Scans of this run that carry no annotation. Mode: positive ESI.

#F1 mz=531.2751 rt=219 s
'105.0697','1'
'119.0853','54'
'133.0653','18'
'135.0786','2'
'235.1462','6'
'243.1037','2'
'263.1300','4'
'279.1143','5'
'307.1134','2'
'369.2728','3'
'397.2036','3'
'411.2787','9'
'471.2917','2'
'531.2746','100'

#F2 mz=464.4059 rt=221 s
'74.0984','10'
'165.0904','52'
'181.0251','10'
'235.1501','6'
'237.1640','19'
'341.0156','17'
'343.0173','6'
'359.0285','5'
'429.0877','32'
'429.3727','29'
'446.3675','9'
'447.1003','9'
'447.2864','100'
'447.3683','5'

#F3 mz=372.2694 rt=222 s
'119.0858','34'
'121.0530','2'
'220.1236','23'
'234.1557','5'
'235.1490','85'
'235.1691','2'
'249.1644','12'
'311.2927','9'
'355.1089','31'
'372.2700','100'

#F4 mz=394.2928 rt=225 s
'71.0863','13'
'89.0639','11'
'98.9771','8'
'149.0248','100'
'150.0259','72'
'151.0252','91'
'152.0323','39'
'168.0391','26'
'169.0432','16'
'195.1221','84'
'377.2598','23'
'377.3110','46'
'377.3320','27'

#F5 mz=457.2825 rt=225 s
'173.0420','5'
'285.1694','3'
'316.9862','3'
'323.2273','100'
'341.2368','50'
'359.9573','3'
'397.2681','21'
'397.2928','14'
'415.3020','2'
'457.2846','89'

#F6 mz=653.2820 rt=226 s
'329.0994','6'
'385.1529','1'
'409.0506','1'
'485.0942','6'
'541.1575','29'
'597.2140','38'
'636.3157','1'
'653.2837','100'

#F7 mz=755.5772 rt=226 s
'102.1291','16'
'173.0372','3'
'285.1599','4'
'285.1815','8'
'365.1370','19'
'365.3279','5'
'397.2939','100'
'415.3031','49'
'658.4928','8'
'695.3092','13'
'695.3762','7'
'695.3973','7'
'695.5269','11'
'755.5807','83'

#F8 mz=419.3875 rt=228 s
'71.0874','7'
'89.0651','5'
'127.1593','10'
'149.0230','36'
'149.1335','6'
'216.9500','5'
'275.1619','6'
'293.1706','19'
'298.9318','6'
'359.2307','6'
'384.3058','7'
'401.3831','16'
'402.3499','100'
'419.3871','70'

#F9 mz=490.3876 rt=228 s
'83.0877','13'
'83.1041','4'
'100.1137','100'
'230.9801','7'
'230.9972','7'
'237.1586','5'
'248.9924','2'
'256.9576','5'
'277.0826','5'
'371.2350','17'
'371.2545','6'
'378.1415','6'
'490.3897','85'

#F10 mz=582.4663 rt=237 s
'88.1101','21'
'119.0830','38'
'197.1297','20'
'522.2153','80'
'564.4658','17'
'565.3705','100'
'565.3984','17'
'573.8665','50'

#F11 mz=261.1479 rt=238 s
'98.9756','100'
'99.9805','32'
'116.9818','10'
'140.0046','17'
'141.0048','8'
'141.0386','8'
'158.9970','27'
'159.0335','21'
'160.0022','22'
'160.0346','14'
'177.0059','10'
'200.9696','5'
'201.0217','8'
'220.0647','6'

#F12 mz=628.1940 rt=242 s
'207.0316','5'
'223.0635','24'
'266.9989','17'
'281.0516','15'
'285.0093','7'
'297.0872','8'
'341.0166','19'
'355.0688','95'
'371.1003','100'
'429.0893','17'
'445.1179','25'
'593.1476','5'
'611.1735','8'
'628.1915','52'

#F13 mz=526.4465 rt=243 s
'88.1134','64'
'89.0652','2'
'133.0872','4'
'136.0612','7'
'177.1145','3'
'327.2007','15'
'446.2647','2'
'491.3708','2'
'509.3999','3'
'526.4413','100'

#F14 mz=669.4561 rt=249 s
'119.0884','12'
'120.0881','6'
'133.0638','6'
'219.1738','100'
'237.1580','5'
'238.1665','9'
'279.0955','24'
'281.1390','6'
'414.2022','8'
'416.2127','9'
'596.3693','26'
'652.3476','5'
'652.3652','16'
'652.3979','11'

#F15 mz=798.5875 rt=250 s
'113.1331','2'
'149.0235','20'
'167.0342','7'
'261.1505','4'
'279.1591','9'
'391.2844','100'
'408.3126','2'
'798.5844','11'

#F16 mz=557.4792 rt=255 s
'166.1089','10'
'358.0729','44'
'371.2216','10'
'371.2420','15'
'373.1043','25'
'374.0999','32'
'413.2614','74'
'415.2729','21'
'419.4283','48'
'437.4378','100'
'469.3058','11'
'497.2101','29'
'539.4755','18'
'540.4118','30'

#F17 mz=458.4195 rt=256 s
'88.1137','100'
'155.0361','12'
'173.0441','18'
'285.1682','5'
'304.1848','5'
'397.2981','4'
'398.2948','71'
'416.2902','6'
'416.3186','12'
'440.1988','6'
'441.2809','8'
'441.3129','6'
'441.3944','4'
'458.4178','28'

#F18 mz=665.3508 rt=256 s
'117.0927','5'
'119.0805','27'
'119.0883','34'
'133.0649','43'
'173.1553','39'
'231.1986','21'
'237.1684','100'
'270.1129','23'
'279.1311','8'
'411.1806','56'
'531.2726','32'
'545.2636','11'
'562.9955','22'

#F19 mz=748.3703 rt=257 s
'219.1737','27'
'220.1767','15'
'221.1828','8'
'294.0901','3'
'341.0898','7'
'350.1509','2'
'378.1857','11'
'486.1401','4'
'542.2057','16'
'626.3685','6'
'674.4016','4'
'730.4896','3'
'731.4602','10'
'748.3745','100'

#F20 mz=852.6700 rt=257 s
'166.0863','4'
'417.3716','4'
'427.3497','4'
'427.3703','2'
'444.3840','82'
'460.9143','2'
'462.3940','100'
'852.6616','22'

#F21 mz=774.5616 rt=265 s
'184.0727','23'
'756.5511','73'
'774.5583','100'

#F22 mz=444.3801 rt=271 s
'102.1293','12'
'151.0777','19'
'165.0908','52'
'166.0879','20'
'175.9197','28'
'203.1096','28'
'217.9691','13'
'311.2948','32'
'315.1826','46'
'340.0255','20'
'383.9972','15'
'426.3703','100'
'427.3024','66'
'427.3620','81'

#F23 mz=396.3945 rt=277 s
'57.0738','12'
'59.0629','50'
'71.0877','7'
'88.1120','4'
'101.0617','15'
'149.0237','100'
'249.0702','11'
'261.1546','11'
'267.0877','6'
'361.2207','9'
'379.2130','41'
'379.2935','11'
'379.3471','9'
'396.3913','18'

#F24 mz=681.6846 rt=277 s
'344.3447','100'
'601.4702','5'
'664.4563','56'
'681.6758','28'

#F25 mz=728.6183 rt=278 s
'149.0226','30'
'167.0350','12'
'261.1496','9'
'279.1583','13'
'391.2810','100'
'622.4487','7'
'728.6188','7'

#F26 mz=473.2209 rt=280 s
'147.0203','10'
'147.1163','3'
'165.0305','4'
'210.9904','3'
'229.0025','4'
'305.0337','5'
'335.1768','2'
'361.0963','12'
'417.1584','100'
'473.2211','32'

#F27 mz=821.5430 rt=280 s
'219.1747','22'
'350.1699','31'
'384.1654','12'
'568.3443','40'
'603.3439','7'
'638.4824','7'
'741.1281','7'
'759.4984','9'
'761.2512','11'
'761.4930','13'
'786.4880','25'
'786.5179','49'
'804.5355','6'
'821.5459','100'

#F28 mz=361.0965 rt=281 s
'91.0524','2'
'147.0196','8'
'163.0766','30'
'164.0762','12'
'187.0420','3'
'223.0397','5'
'223.0550','19'
'240.9859','66'
'258.9993','24'
'275.0166','14'
'304.0815','11'
'305.0290','22'
'305.0606','15'
'361.0946','100'

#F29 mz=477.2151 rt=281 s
'147.1166','3'
'159.0790','3'
'205.0407','3'
'213.1649','4'
'215.1431','12'
'223.0509','21'
'243.1714','5'
'271.2069','20'
'279.1153','31'
'287.0256','4'
'305.0324','17'
'335.1759','49'
'361.0970','38'
'417.1570','100'

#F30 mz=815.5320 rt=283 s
'116.9681','5'
'184.0722','9'
'195.0373','63'
'219.1732','41'
'334.1790','17'
'552.3397','10'
'643.2917','38'
'719.2677','12'
'719.2968','6'
'737.2875','9'
'755.2545','8'
'770.5255','8'
'797.5256','20'
'815.5405','100'

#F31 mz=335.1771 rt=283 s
'57.0753','13'
'98.9748','2'
'143.0818','5'
'149.0245','17'
'256.1842','7'
'256.9680','14'
'335.1802','100'

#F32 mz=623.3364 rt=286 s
'223.0539','17'
'224.0551','13'
'272.2110','8'
'279.1149','11'
'280.1177','13'
'336.1804','12'
'337.1844','10'
'454.1272','19'
'455.1291','24'
'509.1867','11'
'510.1897','55'
'511.1929','100'
'566.2537','24'
'567.2544','82'

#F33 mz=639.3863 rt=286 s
'223.0535','7'
'272.2111','6'
'279.1166','8'
'280.1196','6'
'335.1791','8'
'336.1826','9'
'453.1245','9'
'454.1288','12'
'509.1870','22'
'510.1900','32'
'565.2491','11'
'566.2520','37'
'621.3115','13'
'622.3134','100'

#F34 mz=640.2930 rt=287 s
'223.0523','4'
'279.1155','3'
'280.1186','4'
'336.1822','4'
'337.1844','3'
'454.1269','6'
'455.1296','6'
'509.1851','4'
'510.1893','19'
'511.1926','26'
'566.2515','10'
'567.2552','23'
'622.3138','21'
'623.3165','100'

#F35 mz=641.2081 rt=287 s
'223.0514','4'
'279.1154','3'
'280.1202','3'
'336.1798','3'
'454.1264','6'
'455.1300','6'
'510.1908','11'
'511.1911','27'
'512.1927','10'
'566.2462','5'
'567.2540','20'
'568.2534','10'
'623.3174','100'
'624.3198','76'

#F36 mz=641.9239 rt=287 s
'223.0536','2'
'336.1813','2'
'455.1264','4'
'456.1318','4'
'510.1894','4'
'511.1933','11'
'512.1940','13'
'567.2556','5'
'568.2577','14'
'624.3186','100'

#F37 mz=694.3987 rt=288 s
'74.0984','10'
'184.0772','9'
'509.1777','1'
'565.2490','4'
'579.5314','12'
'621.2793','1'
'621.3071','12'
'621.3461','1'
'645.3292','4'
'692.1242','1'
'694.4008','100'

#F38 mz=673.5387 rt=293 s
'184.0727','100'
'279.1206','14'
'335.1822','15'
'397.0591','5'
'433.1577','6'
'453.1217','28'
'509.1825','61'
'548.0087','7'
'565.2524','16'
'613.4443','7'
'621.2957','15'
'621.3206','16'
'656.3129','14'
'671.3403','11'

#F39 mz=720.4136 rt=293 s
'100.1125','7'
'184.0742','13'
'185.0719','2'
'313.1399','5'
'363.3439','2'
'465.3450','5'
'466.3496','3'
'621.2991','4'
'621.3253','4'
'621.3362','1'
'660.2462','2'
'676.1209','1'
'702.5552','1'
'720.4116','100'

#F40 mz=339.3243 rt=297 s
'71.0874','8'
'83.0877','9'
'98.9757','54'
'114.9620','9'
'137.1315','8'
'158.9960','100'
'159.0343','12'
'177.0074','34'
'219.0170','41'
'219.0550','23'
'256.9633','13'
'267.2694','26'
'278.9019','8'
'279.0669','12'

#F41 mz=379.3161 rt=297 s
'149.0233','12'
'172.9418','6'
'214.9557','34'
'232.9644','8'
'249.0745','3'
'256.9636','4'
'257.0072','5'
'258.9440','4'
'258.9624','10'
'274.9768','3'
'275.0078','7'
'276.9600','7'
'336.9719','3'
'379.3197','100'

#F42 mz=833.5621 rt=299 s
'219.1749','44'
'324.1184','5'
'380.1868','11'
'486.2328','4'
'542.2883','24'
'598.3428','18'
'598.3622','5'
'648.3279','7'
'704.3928','15'
'760.4470','26'
'773.5176','10'
'798.5401','4'
'816.5161','100'
'816.5751','4'

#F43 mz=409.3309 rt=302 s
'71.0878','5'
'149.0235','100'
'150.0265','49'
'167.0331','8'
'168.0344','4'
'177.0937','6'
'279.1645','11'
'279.1936','4'
'280.1649','4'
'307.2261','4'
'391.3119','4'
'392.2871','46'
'392.3053','8'
'409.3346','23'

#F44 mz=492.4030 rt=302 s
'102.1279','100'
'167.1081','5'
'251.0463','16'
'251.1067','3'
'307.1074','37'
'325.2214','4'
'363.1544','8'
'363.1745','44'
'419.2119','13'
'419.2353','11'
'456.3578','7'
'475.2943','55'
'492.4037','24'

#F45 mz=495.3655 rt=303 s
'111.1137','3'
'125.0590','9'
'153.0558','28'
'169.0489','2'
'393.2112','4'
'413.2673','12'
'419.3483','100'
'419.3985','6'
'495.3631','14'

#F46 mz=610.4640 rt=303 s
'73.0541','2'
'165.0908','26'
'221.0842','4'
'266.9988','7'
'355.0793','21'
'391.2812','3'
'431.3849','100'
'593.4819','4'
'610.4608','95'

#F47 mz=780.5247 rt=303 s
'184.0623','17'
'184.0742','56'
'597.4803','100'
'660.3385','11'
'682.5402','21'
'682.5503','43'
'682.5949','11'
'698.5088','11'
'720.2460','88'
'762.5474','34'

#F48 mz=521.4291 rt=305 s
'59.0627','18'
'59.0770','3'
'88.1126','3'
'165.0936','1'
'400.9633','7'
'403.3521','4'
'407.2674','7'
'427.3582','30'
'445.3838','6'
'461.3975','2'
'503.4012','44'
'504.3221','8'
'504.4188','6'
'521.4260','100'

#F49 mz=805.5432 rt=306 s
'219.1729','28'
'413.2765','62'
'414.2719','70'
'415.2116','25'
'415.2676','47'
'514.4606','52'
'770.5091','100'
'770.5300','65'
'774.4578','66'
'788.5101','68'
'788.5501','35'
'802.9836','24'
'803.0276','24'
'805.5421','31'

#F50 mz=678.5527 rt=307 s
'125.0016','1'
'184.0731','38'
'185.0770','15'
'186.0782','16'
'187.0802','1'
'622.4629','2'
'622.4963','1'
'660.5513','1'
'675.5411','4'
'678.5510','100'

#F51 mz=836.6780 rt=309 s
'165.0905','73'
'428.3902','8'
'429.3700','100'
'446.3929','11'
'492.4733','7'
'493.4770','16'
'494.4840','21'
'774.5126','9'
'776.4568','7'
'776.4953','40'
'806.4509','7'
'818.5799','42'
'818.6141','17'
'836.6779','38'

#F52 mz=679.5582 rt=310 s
'59.0631','22'
'124.9997','2'
'184.0730','100'
'185.0766','42'
'186.0767','35'
'187.0806','9'
'498.4881','3'
'499.4833','3'
'622.4653','8'
'623.4797','2'
'675.5439','10'
'676.5366','12'
'677.2122','2'
'677.5554','3'

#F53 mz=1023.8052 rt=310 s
'184.0728','7'
'514.4528','6'
'518.4883','3'
'519.5010','6'
'638.4512','18'
'675.5416','54'
'681.5518','3'
'686.5331','3'
'697.5241','100'
'901.5099','2'
'961.5346','3'
'1005.6395','11'
'1023.7950','99'

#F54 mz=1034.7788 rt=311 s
'414.2757','4'
'638.4500','16'
'643.2960','8'
'644.2946','13'
'681.5622','3'
'696.5195','4'
'697.0195','4'
'697.5234','100'
'698.5386','7'
'910.4314','4'
'910.4640','3'
'910.4969','4'
'972.5023','3'
'1034.7849','75'

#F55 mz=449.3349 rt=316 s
'59.0632','100'
'301.1356','4'
'370.2621','3'
'419.2413','37'
'449.3381','90'

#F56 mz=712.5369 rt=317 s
'86.0977','2'
'184.0728','44'
'453.8000','3'
'500.4750','8'
'518.4992','5'
'540.4733','26'
'664.4659','45'
'682.9996','8'
'695.4891','3'
'701.4991','3'
'701.5569','84'
'701.9736','2'
'712.5362','100'

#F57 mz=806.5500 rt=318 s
'184.0735','23'
'222.0835','1'
'341.1238','2'
'366.2052','1'
'537.3405','5'
'550.3465','5'
'606.4168','2'
'621.4360','4'
'650.4348','5'
'660.4524','4'
'661.4609','21'
'724.5428','4'
'760.5416','2'
'806.5503','100'

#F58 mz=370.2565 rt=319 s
'58.0681','2'
'82.0664','4'
'86.1006','7'
'91.0559','3'
'104.1134','3'
'118.9239','10'
'162.9471','36'
'180.9611','12'
'184.0774','11'
'222.0235','6'
'240.0327','8'
'262.2542','23'
'361.2482','28'
'370.2591','100'

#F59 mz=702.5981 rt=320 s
'125.0005','3'
'184.0742','100'
'185.0770','21'
'684.5514','4'
'700.3013','3'

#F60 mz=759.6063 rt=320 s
'184.0739','28'
'701.5595','100'

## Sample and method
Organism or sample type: Homo sapiens
Study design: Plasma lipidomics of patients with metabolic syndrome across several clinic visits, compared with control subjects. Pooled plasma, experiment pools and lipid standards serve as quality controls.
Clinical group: metabolic syndrome
Material: plasma
Time: visit 4
Data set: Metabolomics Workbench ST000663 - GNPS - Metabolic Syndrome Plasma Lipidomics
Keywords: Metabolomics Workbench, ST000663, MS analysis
